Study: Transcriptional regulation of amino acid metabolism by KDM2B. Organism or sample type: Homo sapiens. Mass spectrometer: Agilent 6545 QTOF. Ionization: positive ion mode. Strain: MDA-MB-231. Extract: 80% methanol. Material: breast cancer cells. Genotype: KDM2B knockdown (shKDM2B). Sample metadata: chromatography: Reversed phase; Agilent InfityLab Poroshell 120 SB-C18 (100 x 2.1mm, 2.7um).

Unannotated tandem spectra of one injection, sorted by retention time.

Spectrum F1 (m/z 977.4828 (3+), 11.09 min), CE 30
207.113	32
235.145	100
237.089	75
263.138	31
285.154	28
302.100	27
368.198	20
412.152	17
434.196	19
1003.031	20
1143.078	21
1244.647	17
1266.162	22
1335.181	17
1358.716	17
1485.787	20
1512.821	20
1787.846	19

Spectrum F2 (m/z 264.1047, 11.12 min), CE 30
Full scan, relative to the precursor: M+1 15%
57.071	39
68.032	36
88.076	39
101.061	47
128.053	44
147.118	65
165.127	38
169.087	74
177.129	64
193.124	39
229.144	100
260.203	40

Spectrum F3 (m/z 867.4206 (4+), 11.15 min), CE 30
242.151	42
244.094	100
245.077	86
262.104	60
328.149	33
506.228	24
818.063	24
855.757	21
856.089	51
856.422	33
916.455	33
1044.528	24
1274.622	30
1283.124	59
1283.655	69
1284.127	55
1284.651	31
1285.132	22

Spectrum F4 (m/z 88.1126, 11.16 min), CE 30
56.051	5
70.066	100
72.999	12

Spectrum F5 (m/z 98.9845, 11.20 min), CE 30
55.055	1
71.050	1
80.975	1
83.086	1
98.984	100

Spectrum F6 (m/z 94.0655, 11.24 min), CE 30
53.040	5
67.055	3
91.055	4
94.066	100

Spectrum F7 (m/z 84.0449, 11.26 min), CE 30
55.055	15
56.051	19
71.952	1
84.045	100

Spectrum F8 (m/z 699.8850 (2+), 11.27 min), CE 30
129.102	14
130.066	10
132.101	14
155.082	8
159.093	14
169.133	100
173.129	10
183.150	9
197.127	25
216.135	7
219.134	22
242.116	7
312.155	52
313.162	7
425.241	8
970.492	8
974.519	8
1202.637	11

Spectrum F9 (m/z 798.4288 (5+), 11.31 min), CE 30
416.222	48
830.430	69
833.457	57
836.087	48
837.718	100
862.468	51
865.962	57
906.459	51
913.515	50
1013.537	51
1017.866	46
1050.896	49
1083.900	49
1084.273	62
1089.575	65
1121.933	73
1122.254	75
1162.605	60

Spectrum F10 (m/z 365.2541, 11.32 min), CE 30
58.066	8
113.060	4
320.195	100
321.203	6

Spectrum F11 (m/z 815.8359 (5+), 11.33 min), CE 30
416.214	70
710.126	55
787.921	81
807.427	76
812.434	50
812.697	62
812.939	74
813.181	59
830.430	62
836.087	60
837.465	59
837.695	58
862.204	49
866.228	51
906.485	64
955.492	100
1013.200	53
1084.239	50

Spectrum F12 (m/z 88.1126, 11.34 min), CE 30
70.066	100
72.999	8

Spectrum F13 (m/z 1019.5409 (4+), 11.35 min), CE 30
416.214	100
955.489	53
955.834	34
965.521	34
970.033	46
970.262	41
1050.572	36
1050.895	49
1077.898	39
1083.267	48
1083.564	46
1084.248	38
1115.925	36
1116.607	65
1116.924	36
1154.267	38
1154.601	64
1260.328	49

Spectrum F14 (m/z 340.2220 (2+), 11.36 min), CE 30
57.034	4
59.050	8
72.082	4
89.060	4
98.097	11
99.081	5
113.060	14
116.071	17
124.112	4
125.096	9
142.122	7
158.117	100
159.121	7
176.129	11
193.124	5

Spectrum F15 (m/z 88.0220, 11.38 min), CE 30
69.071	7
70.066	100
72.999	9

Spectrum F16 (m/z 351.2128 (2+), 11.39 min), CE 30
72.082	17
88.076	7
98.097	26
100.077	5
113.060	17
116.071	53
140.142	7
158.117	83
239.089	6
334.214	67
335.213	5
351.213	18
423.235	12
544.312	100
545.311	20
572.301	8
586.317	5

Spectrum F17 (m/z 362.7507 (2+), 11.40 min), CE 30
57.034	8
88.077	9
97.065	23
98.098	16
99.044	32
101.060	22
113.060	19
115.075	7
116.071	22
123.082	13
125.097	14
127.076	19
136.062	10
142.122	9
157.087	11
158.117	100
167.107	10
202.124	10

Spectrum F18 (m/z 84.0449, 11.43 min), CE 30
53.039	1
55.055	18
56.051	20
70.076	2
71.952	1
84.045	100

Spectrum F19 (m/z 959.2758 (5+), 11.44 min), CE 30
339.164	21
408.111	28
431.139	41
465.128	77
467.227	21
485.235	34
894.516	18
1118.271	16
1141.946	24
1168.947	16
1174.616	27
1174.974	32
1175.303	29
1258.336	34
1258.674	65
1259.013	100
1259.352	75
1259.649	29

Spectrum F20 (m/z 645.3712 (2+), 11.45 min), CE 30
114.056	8
120.081	8
186.088	23
188.102	8
229.154	100
230.158	10
299.139	9
465.749	11
467.565	7
763.460	10
801.434	11
920.521	10
948.506	18
991.590	10
1033.574	54
1034.599	27
1061.575	18
1062.593	12

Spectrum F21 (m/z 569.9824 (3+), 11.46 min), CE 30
120.081	19
175.118	42
183.150	20
186.088	28
188.102	14
299.139	12
324.177	27
437.215	16
550.297	22
647.348	100
648.352	30
705.411	19
705.909	14
706.425	10
760.447	14
763.460	14
797.938	22
798.451	19

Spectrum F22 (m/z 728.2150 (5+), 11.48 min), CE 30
295.127	66
297.191	19
358.124	100
410.278	21
471.211	41
633.366	19
752.436	22
761.383	29
761.901	32
780.196	21
808.211	23
808.473	22
811.907	29
812.412	36
817.487	29
854.500	19
883.206	21
920.547	26

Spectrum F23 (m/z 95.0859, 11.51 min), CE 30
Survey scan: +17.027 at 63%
67.055	68
68.949	10
95.086	100

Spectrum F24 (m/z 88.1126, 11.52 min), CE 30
56.051	4
70.066	100
72.999	11

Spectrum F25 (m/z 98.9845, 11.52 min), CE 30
55.055	1
70.066	1
71.050	1
80.975	1
83.086	1
98.984	100

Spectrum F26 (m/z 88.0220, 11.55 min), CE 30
56.051	4
69.071	7
70.066	100
72.999	12

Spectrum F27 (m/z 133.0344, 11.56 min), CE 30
56.943	5
86.097	4
88.022	16
93.071	7
104.965	9
105.071	100
118.942	4

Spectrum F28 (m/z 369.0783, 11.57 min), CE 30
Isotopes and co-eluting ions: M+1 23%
123.044	5
261.021	100
262.024	9
275.036	33
287.109	5
369.079	62

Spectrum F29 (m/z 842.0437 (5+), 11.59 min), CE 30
314.152	100
416.214	46
706.123	46
787.669	49
790.423	44
807.427	51
812.434	69
865.986	47
910.980	49
917.139	47
956.171	49
966.005	47
966.518	49
988.517	56
1050.896	49
1084.239	45
1116.252	71
1154.303	56

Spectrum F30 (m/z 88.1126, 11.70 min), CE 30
56.051	5
70.066	100
72.999	13

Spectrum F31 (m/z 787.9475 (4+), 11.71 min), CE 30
671.384	44
671.879	24
727.915	73
728.418	69
728.920	26
855.493	26
855.827	57
856.158	23
898.183	28
898.512	45
898.842	28
899.179	23
937.193	26
974.871	57
975.209	100
975.552	67
975.865	36
1012.895	23

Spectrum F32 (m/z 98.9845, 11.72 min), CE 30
55.055	1
56.050	1
70.066	1
71.050	1
81.071	1
83.086	2
87.000	1
91.891	1
98.984	100

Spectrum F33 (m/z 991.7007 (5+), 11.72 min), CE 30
781.417	44
796.398	100
797.403	47
840.137	42
840.461	40
895.456	36
959.545	38
1008.567	54
1164.638	57
1165.657	35
1259.686	91
1260.176	95
1260.708	95
1261.177	32
1261.645	34
1560.804	97
1561.865	75
1562.861	35

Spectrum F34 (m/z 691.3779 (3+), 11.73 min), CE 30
166.087	53
200.072	55
221.092	54
228.134	54
230.151	49
234.126	38
246.076	100
263.102	72
280.127	68
299.173	34
325.187	51
396.226	74
414.238	91
415.241	31
513.313	48
593.327	52
715.396	60
739.376	36

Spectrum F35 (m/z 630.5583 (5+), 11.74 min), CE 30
447.925	14
448.258	8
573.315	14
614.840	18
615.332	13
622.856	20
623.357	16
671.384	100
671.878	62
672.377	18
675.397	8
677.382	9
735.406	10
847.975	24
848.491	15
848.983	8
1110.649	10
2150.586	9

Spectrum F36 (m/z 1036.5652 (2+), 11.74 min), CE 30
228.135	58
230.151	61
263.101	24
280.128	36
299.173	34
325.186	71
343.200	26
373.194	24
396.225	80
414.239	100
513.301	52
602.339	24
614.378	19
616.318	21
715.392	39
852.466	24
965.550	23
1128.628	22

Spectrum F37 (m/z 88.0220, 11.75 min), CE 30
56.051	5
69.071	6
70.066	100
72.999	11

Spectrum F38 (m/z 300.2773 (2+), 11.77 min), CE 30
58.066	100
140.144	68
141.147	6
263.734	22
264.235	6
300.276	28
321.275	8
347.294	4
348.285	8
460.411	65
461.415	19
486.425	22
487.434	8

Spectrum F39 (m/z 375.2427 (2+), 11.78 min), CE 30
58.066	15
72.082	7
83.050	100
84.053	6
97.065	4
98.096	9
113.060	10
115.076	8
116.108	18
127.076	8
140.144	16
158.117	75
159.121	4

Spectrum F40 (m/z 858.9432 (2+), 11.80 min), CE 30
143.117	14
201.123	74
229.118	96
230.121	10
243.134	12
249.125	10
300.157	75
807.428	12
886.477	15
904.495	8
1017.587	100
1018.575	49
1019.593	8
1203.626	32
1204.666	21
1318.676	46
1319.679	30
1417.714	13

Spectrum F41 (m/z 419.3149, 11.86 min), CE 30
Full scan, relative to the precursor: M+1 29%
57.071	48
71.087	100
85.102	55
149.024	82
167.034	4

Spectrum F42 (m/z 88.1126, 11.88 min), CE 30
70.066	100
72.999	11

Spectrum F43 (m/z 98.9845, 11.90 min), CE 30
55.055	1
58.066	1
70.066	1
71.050	1
80.975	1
83.086	1
98.984	100

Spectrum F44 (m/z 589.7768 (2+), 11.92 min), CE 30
86.097	69
87.056	17
114.055	21
132.102	13
136.076	32
159.093	100
186.088	12
187.086	12
216.114	32
229.117	12
244.108	25
298.139	13
329.161	17
349.150	22
357.157	13
358.148	16
471.201	11
542.235	34

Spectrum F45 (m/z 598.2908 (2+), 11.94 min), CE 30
86.097	77
87.056	19
114.055	23
136.076	35
159.093	100
187.086	19
216.114	23
229.118	12
244.108	29
298.140	15
329.161	29
349.156	27
358.156	12
460.147	14
542.232	47
637.590	12
969.833	13
978.106	14

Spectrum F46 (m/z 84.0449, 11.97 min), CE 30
55.055	14
56.051	19
71.953	1
72.067	1
84.045	100

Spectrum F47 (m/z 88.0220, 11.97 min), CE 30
56.050	4
69.071	8
70.066	100
72.999	11

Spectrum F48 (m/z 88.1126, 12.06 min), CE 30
56.050	5
60.082	4
70.066	100
72.999	11

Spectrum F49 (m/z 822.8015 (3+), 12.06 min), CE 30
185.164	30
213.159	24
217.155	35
243.098	100
342.165	50
471.211	22
703.719	52
704.065	42
704.400	20
870.475	20
920.521	19
984.023	27
1012.558	29
1013.048	27
1069.094	43
1069.592	31
1070.090	20
1339.727	21

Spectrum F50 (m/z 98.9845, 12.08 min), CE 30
55.055	2
58.029	1
70.066	1
71.050	1
81.071	1
83.086	1
98.984	100

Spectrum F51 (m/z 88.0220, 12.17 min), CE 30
56.050	5
60.082	4
69.071	7
70.066	100
72.999	14

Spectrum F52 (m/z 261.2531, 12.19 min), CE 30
57.071	47
81.071	46
83.086	45
85.102	27
95.086	42
121.101	39
161.133	49
163.148	100
179.145	54
181.158	69
198.185	60
216.196	71
242.194	38

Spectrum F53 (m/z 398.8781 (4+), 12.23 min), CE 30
131.070	6
139.075	5
140.143	100
141.147	6
282.244	8
410.712	5
488.936	4
545.988	5
601.554	13
602.058	11
657.610	5
658.122	6
950.838	7
951.840	4
1062.954	14
1063.974	7
1175.075	9
1176.107	6

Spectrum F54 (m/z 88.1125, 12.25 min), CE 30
56.051	4
60.082	4
70.066	100
72.999	10

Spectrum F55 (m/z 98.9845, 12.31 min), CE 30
55.055	1
58.030	1
70.066	1
71.050	1
72.963	1
81.034	1
83.086	2
98.984	100

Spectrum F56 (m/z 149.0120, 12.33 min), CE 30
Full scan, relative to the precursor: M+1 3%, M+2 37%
84.960	50
93.043	13
102.043	10
121.029	100

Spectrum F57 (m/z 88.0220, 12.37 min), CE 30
56.051	6
69.071	7
70.066	100
72.999	12

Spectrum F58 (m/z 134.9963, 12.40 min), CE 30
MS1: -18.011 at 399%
70.957	7
84.960	100
91.055	13
91.948	7
95.050	17
106.074	13
107.050	32

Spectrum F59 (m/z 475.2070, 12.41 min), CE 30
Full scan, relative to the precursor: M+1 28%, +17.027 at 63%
59.050	25
117.092	4
136.040	7
148.039	16
194.082	68
206.082	100
207.084	5

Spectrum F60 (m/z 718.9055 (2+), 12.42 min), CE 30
114.055	18
120.081	19
183.149	98
186.087	35
211.145	62
279.171	26
299.134	23
376.222	32
509.289	17
565.824	46
566.323	18
622.371	34
920.521	25
948.506	27
1033.580	100
1034.589	37
1061.594	51
1062.614	31

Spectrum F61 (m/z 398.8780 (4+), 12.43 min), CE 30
140.143	100
141.147	8
532.486	5
545.492	8
601.553	21
602.058	10
602.549	4
615.057	5
657.610	7
658.119	15
658.619	5
950.838	10
1062.958	16
1063.974	8
1175.075	8
1176.069	7

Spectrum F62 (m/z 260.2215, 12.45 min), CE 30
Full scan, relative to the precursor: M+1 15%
83.086	46
95.086	100
107.086	75
111.082	40
125.097	41
163.148	40
203.938	47
260.219	86

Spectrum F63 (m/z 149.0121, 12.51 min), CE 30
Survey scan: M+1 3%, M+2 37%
57.951	19
64.037	22
75.035	22
84.960	100
112.975	23
121.029	26
126.121	23

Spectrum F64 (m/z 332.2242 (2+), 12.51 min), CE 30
57.034	12
58.066	61
59.050	9
69.071	9
72.082	7
83.087	6
98.098	10
98.985	13
109.101	14
113.060	13
116.071	21
126.129	29
140.144	62
158.117	100
159.121	7
176.129	8
603.560	8
604.560	6

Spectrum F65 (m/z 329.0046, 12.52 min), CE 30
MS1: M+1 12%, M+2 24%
98.984	100
174.993	12
176.990	4

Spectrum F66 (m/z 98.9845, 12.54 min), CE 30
55.055	1
56.051	1
58.030	1
71.050	1
81.071	1
83.086	1
98.984	100

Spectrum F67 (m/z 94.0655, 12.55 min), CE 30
53.040	2
53.962	2
61.029	3
67.055	5
94.066	100

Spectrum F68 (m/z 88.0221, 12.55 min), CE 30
56.051	6
69.071	7
70.066	100
72.999	13

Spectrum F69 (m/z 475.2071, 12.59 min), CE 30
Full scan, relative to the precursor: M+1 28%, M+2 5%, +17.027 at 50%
59.050	31
117.091	6
136.040	8
148.039	15
194.081	95
195.086	4
206.081	100
207.084	6

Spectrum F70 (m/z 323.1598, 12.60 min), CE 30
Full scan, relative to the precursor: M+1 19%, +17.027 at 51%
235.132	100
236.136	7

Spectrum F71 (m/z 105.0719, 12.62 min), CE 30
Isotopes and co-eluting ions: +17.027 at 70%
53.039	8
60.082	40
73.046	55
79.056	8
91.057	100
105.071	36

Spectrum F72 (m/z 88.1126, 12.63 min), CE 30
56.051	5
60.082	4
70.066	100
72.999	11

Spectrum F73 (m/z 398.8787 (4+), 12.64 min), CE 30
140.143	100
141.147	12
485.123	5
545.492	7
545.988	6
601.551	16
602.059	15
602.563	5
657.605	11
658.122	10
671.122	5
950.838	8
951.840	6
1062.954	15
1063.974	10
1175.075	9
1176.107	7
1202.083	6

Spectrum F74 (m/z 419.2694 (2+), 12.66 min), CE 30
59.050	8
71.086	14
72.082	4
83.050	100
84.053	4
85.102	8
89.060	7
98.097	7
113.060	4
115.076	5
116.071	12
127.076	8
149.023	11
158.117	68
159.121	5
416.263	9
